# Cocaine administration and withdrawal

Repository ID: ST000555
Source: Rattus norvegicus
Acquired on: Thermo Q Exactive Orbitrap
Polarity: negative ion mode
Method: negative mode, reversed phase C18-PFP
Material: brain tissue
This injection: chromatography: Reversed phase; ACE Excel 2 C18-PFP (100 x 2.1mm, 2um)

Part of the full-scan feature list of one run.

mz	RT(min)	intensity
380.1	0.55	6.1e3
205.1	0.55	2.7e4
276.1	0.55	9.8e3
191.0	0.55	9.5e3
237.0	0.55	8.5e3
422.1	0.55	6.7e3
404.2	0.55	5.6e3
579.1	0.56	1.2e4
303.1	0.58	1.4e4
456.8	0.58	6.8e3
447.1	0.58	5.5e3
133.0	0.59	3.5e4
519.0	0.59	3.4e4
319.0	0.59	2.8e4
461.0	0.59	1.0e4
549.2	0.59	7.6e3
139.0	0.59	6.0e3
512.8	0.59	5.8e3
117.0	0.60	3.7e4
472.0	0.60	3.3e4
560.0	0.60	2.8e4
424.7	0.60	2.1e4
294.9	0.60	1.6e4
586.8	0.60	1.4e4
417.0	0.60	1.4e4
299.0	0.60	6.9e3
251.0	0.60	5.8e3
552.6	0.60	3.7e4
440.7	0.60	3.6e4
229.0	0.60	3.0e4
593.7	0.60	2.8e4
538.6	0.60	2.2e4
115.0	0.60	2.0e4
569.7	0.60	1.4e4
199.1	0.60	1.2e4
660.3	0.60	1.1e4
616.7	0.60	1.1e4
498.8	0.60	9.4e3
782.2	0.60	7.6e3
531.7	0.61	3.7e4
582.7	0.61	3.0e4
260.1	0.61	2.4e4
484.8	0.61	2.3e4
593.1	0.61	2.1e4
125.0	0.61	1.8e4
433.8	0.61	1.8e4
243.3	0.61	1.6e4
562.7	0.61	7.3e3
254.1	0.62	2.2e4
454.0	0.62	2.0e4
573.8	0.62	1.9e4
339.0	0.62	1.9e4
190.1	0.62	1.3e4
162.1	0.62	1.2e4
203.1	0.62	1.2e4
351.1	0.62	1.1e4
250.1	0.62	9.5e3
863.4	0.62	7.3e3
257.1	0.62	3.4e4
328.9	0.62	3.0e4
159.0	0.62	2.9e4
405.9	0.62	2.7e4
623.0	0.62	2.7e4
427.0	0.62	2.7e4
160.1	0.62	2.6e4
157.1	0.62	1.4e4
613.6	0.62	1.3e4
377.9	0.62	1.2e4
207.0	0.63	3.1e4
154.1	0.63	1.5e4
232.0	0.63	1.2e4
191.1	0.63	6.4e3
264.1	0.63	6.1e3
204.1	0.64	3.1e4
253.1	0.64	2.5e4
480.0	0.64	2.3e4
331.0	0.64	2.1e4
413.1	0.64	2.1e4
233.0	0.64	1.4e4
220.2	0.64	1.4e4
137.1	0.64	1.0e4
329.9	0.65	3.4e4
271.1	0.65	3.3e4
753.1	0.65	3.1e4
475.8	0.65	3.1e4
627.9	0.65	3.0e4
182.1	0.65	2.8e4
266.2	0.65	2.8e4
208.0	0.65	2.7e4
302.7	0.65	2.6e4
719.5	0.65	2.6e4
697.7	0.65	2.6e4
287.1	0.65	2.5e4
489.9	0.65	2.4e4
454.0	0.65	2.3e4
535.2	0.65	2.3e4
358.0	0.65	2.2e4
629.0	0.65	2.2e4
230.0	0.65	2.2e4
750.1	0.65	2.2e4
620.1	0.65	2.1e4
454.8	0.65	2.0e4
423.9	0.65	2.0e4
555.8	0.65	1.9e4
780.2	0.65	1.8e4
599.8	0.65	1.8e4
559.9	0.65	1.7e4
380.0	0.65	1.3e4
751.9	0.65	1.2e4
472.7	0.65	3.7e4
345.8	0.65	3.6e4
189.0	0.65	3.5e4
351.9	0.65	3.5e4
428.9	0.65	3.4e4
294.9	0.65	3.4e4
829.0	0.65	3.3e4
314.0	0.65	3.2e4
713.8	0.65	3.2e4
769.6	0.65	3.2e4
413.8	0.65	3.1e4
588.7	0.65	3.0e4
720.0	0.65	3.0e4
732.6	0.65	3.0e4
764.6	0.65	2.9e4
457.8	0.65	2.9e4
320.0	0.65	2.8e4
806.7	0.65	2.6e4
473.9	0.65	2.6e4
749.4	0.65	2.6e4
507.8	0.65	2.6e4
519.9	0.65	2.6e4
491.8	0.65	2.5e4
495.0	0.65	2.4e4
548.8	0.65	2.4e4
654.9	0.65	2.4e4
715.4	0.65	2.3e4
883.6	0.65	2.3e4
144.1	0.65	2.3e4
448.8	0.65	2.3e4
689.9	0.65	2.3e4
754.6	0.65	2.2e4
539.9	0.65	2.2e4
666.2	0.65	2.2e4
959.8	0.65	2.2e4
835.9	0.65	2.2e4
419.8	0.65	2.2e4
551.7	0.65	2.2e4
771.5	0.65	2.1e4
126.0	0.65	2.1e4
492.8	0.65	2.1e4
824.4	0.65	2.1e4
545.9	0.65	2.1e4
683.1	0.65	2.1e4
739.9	0.65	2.0e4
712.7	0.65	2.0e4
525.8	0.65	2.0e4
537.1	0.65	2.0e4
255.2	0.65	2.0e4
503.9	0.65	2.0e4
870.3	0.65	1.9e4
554.8	0.65	1.9e4
587.1	0.65	1.9e4
529.9	0.65	1.9e4
687.5	0.65	1.8e4
560.6	0.65	1.8e4
566.0	0.65	1.7e4
678.9	0.65	1.7e4
673.0	0.65	1.7e4
690.9	0.65	1.7e4
709.7	0.65	1.6e4
470.9	0.65	1.6e4
627.0	0.65	1.6e4
999.0	0.65	1.5e4
685.0	0.65	1.4e4
313.0	0.65	1.4e4
602.0	0.65	1.4e4
581.0	0.65	1.3e4
296.0	0.65	1.3e4
460.9	0.65	1.3e4
578.8	0.65	1.3e4
383.9	0.65	1.2e4
650.9	0.65	1.2e4
833.6	0.66	3.5e4
707.9	0.66	3.4e4
544.9	0.66	3.4e4
466.1	0.66	3.3e4
843.6	0.66	3.2e4
821.4	0.66	3.1e4
467.0	0.66	3.1e4
644.2	0.66	3.1e4
451.8	0.66	3.0e4
407.7	0.66	3.0e4
865.8	0.66	3.0e4
817.6	0.66	3.0e4
450.9	0.66	3.0e4
217.0	0.66	3.0e4
692.9	0.66	2.9e4
705.5	0.66	2.9e4
848.9	0.66	2.9e4
738.1	0.66	2.9e4
211.0	0.66	2.8e4
910.9	0.66	2.8e4
701.5	0.66	2.8e4
288.0	0.66	2.8e4
653.9	0.66	2.7e4
603.7	0.66	2.7e4
487.0	0.66	2.7e4
868.8	0.66	2.7e4
291.1	0.66	2.7e4
782.0	0.66	2.6e4
657.7	0.66	2.5e4
456.8	0.66	2.5e4
992.6	0.66	2.5e4
566.9	0.66	2.5e4
432.9	0.66	2.5e4
550.7	0.66	2.4e4
668.7	0.66	2.4e4
961.7	0.66	2.4e4
582.8	0.66	2.4e4
378.7	0.66	2.4e4
240.0	0.66	2.3e4
891.6	0.66	2.3e4
412.1	0.66	2.3e4
409.1	0.66	2.3e4
593.9	0.66	2.3e4
687.0	0.66	2.3e4
445.9	0.66	2.3e4
955.7	0.66	2.2e4
657.0	0.66	2.2e4
865.0	0.66	2.2e4
445.0	0.66	2.2e4
620.7	0.66	2.2e4
930.9	0.66	2.2e4
747.7	0.66	2.1e4
775.7	0.66	2.1e4
662.8	0.66	2.1e4
416.9	0.66	2.1e4
480.8	0.66	2.1e4
200.2	0.66	2.0e4
406.8	0.66	2.0e4
862.5	0.66	2.0e4
691.7	0.66	2.0e4
980.6	0.66	2.0e4
758.1	0.66	2.0e4
953.0	0.66	2.0e4
877.7	0.66	1.9e4
777.8	0.66	1.9e4
799.9	0.66	1.9e4
861.5	0.66	1.9e4
874.0	0.66	1.9e4
896.3	0.66	1.9e4
903.7	0.66	1.9e4
794.7	0.66	1.9e4
564.8	0.66	1.8e4
561.0	0.66	1.8e4
531.0	0.66	1.8e4
526.9	0.66	1.8e4
743.8	0.66	1.8e4
486.0	0.66	1.8e4
810.9	0.66	1.7e4
686.1	0.66	1.7e4
723.6	0.66	1.7e4
226.0	0.66	1.7e4
730.6	0.66	1.7e4
927.9	0.66	1.6e4
629.9	0.66	1.6e4
312.1	0.66	1.6e4
632.8	0.66	1.6e4
514.7	0.66	1.6e4
356.0	0.66	1.5e4
315.9	0.66	1.5e4
767.0	0.66	1.5e4
556.0	0.66	1.5e4
202.1	0.66	1.5e4
863.9	0.66	1.3e4
722.1	0.66	1.3e4
577.9	0.66	1.2e4
763.7	0.67	3.5e4
784.1	0.67	3.3e4
767.8	0.67	3.0e4
947.8	0.67	3.0e4
274.2	0.67	2.9e4
415.9	0.67	2.8e4
787.8	0.67	2.6e4
878.8	0.67	2.5e4
400.0	0.67	2.5e4
321.0	0.67	2.5e4
540.8	0.67	2.5e4
901.9	0.67	2.4e4
317.0	0.67	2.4e4
758.9	0.67	2.4e4
840.9	0.67	2.3e4
472.0	0.67	2.3e4
831.8	0.67	2.3e4
965.8	0.67	2.2e4
953.8	0.67	2.1e4
640.9	0.67	2.1e4
676.6	0.67	2.1e4
810.3	0.67	2.1e4
740.5	0.67	2.0e4
742.7	0.67	2.0e4
434.1	0.67	2.0e4
542.9	0.67	2.0e4
766.5	0.67	2.0e4
659.0	0.67	1.9e4
529.0	0.67	1.9e4
452.8	0.67	1.9e4
856.0	0.67	1.9e4
474.8	0.67	1.8e4
609.0	0.67	1.8e4
223.1	0.67	1.8e4
538.0	0.67	1.8e4
889.1	0.67	1.8e4
422.9	0.67	1.8e4
459.9	0.67	1.8e4
585.2	0.67	1.8e4
417.9	0.67	1.7e4
562.8	0.67	1.7e4
827.8	0.67	1.6e4
607.9	0.67	1.5e4
574.9	0.67	1.5e4
439.0	0.67	1.5e4
831.0	0.67	1.5e4
747.0	0.67	1.4e4
553.7	0.67	1.4e4
845.5	0.68	3.3e4
394.9	0.68	3.2e4
814.8	0.68	3.1e4
825.8	0.68	3.0e4
847.9	0.68	2.7e4
443.0	0.68	2.6e4
639.9	0.68	2.3e4
940.8	0.68	2.3e4
778.5	0.68	2.3e4
779.6	0.68	2.3e4
431.9	0.68	2.2e4
852.8	0.68	2.1e4
797.8	0.68	2.1e4
957.6	0.68	2.1e4
716.7	0.68	2.0e4
890.7	0.68	2.0e4
561.8	0.68	1.9e4
923.5	0.68	1.9e4
482.0	0.68	1.8e4
256.2	0.68	1.5e4
909.1	0.68	1.5e4
604.0	0.68	1.5e4
370.1	0.68	1.3e4
590.8	0.68	1.1e4
435.1	0.68	3.6e4
158.9	0.68	3.5e4
859.3	0.68	3.5e4
310.0	0.68	3.1e4
410.9	0.68	3.0e4
370.9	0.68	2.8e4
171.0	0.68	2.6e4
303.2	0.68	2.4e4
328.1	0.68	2.3e4
225.0	0.68	2.2e4
438.0	0.68	2.2e4
278.3	0.68	2.2e4
116.1	0.68	2.2e4
614.7	0.68	2.1e4
635.9	0.68	2.0e4
349.1	0.68	2.0e4
979.7	0.68	1.9e4
521.9	0.68	1.9e4
153.0	0.68	1.9e4
746.0	0.68	1.9e4
277.1	0.68	1.8e4
621.8	0.68	1.8e4
510.9	0.68	1.8e4
478.0	0.68	1.7e4
649.9	0.68	1.5e4
421.0	0.68	1.5e4
909.9	0.68	1.5e4
322.1	0.69	3.6e4
263.0	0.69	3.5e4
410.0	0.69	2.6e4
989.7	0.69	2.5e4
744.9	0.69	2.3e4
285.0	0.69	2.3e4
467.9	0.69	2.0e4
177.1	0.69	1.9e4
203.0	0.69	1.8e4
638.8	0.69	1.2e4
350.2	0.70	3.7e4
340.0	0.70	3.7e4
343.1	0.70	3.0e4
228.1	0.70	2.6e4
381.9	0.70	2.5e4
231.1	0.70	2.4e4
172.1	0.70	2.2e4
348.0	0.70	1.9e4
239.0	0.70	1.8e4
209.0	0.70	1.6e4
242.1	0.70	1.3e4
533.9	0.70	1.1e4
121.1	0.70	2.7e4
109.1	0.70	2.7e4
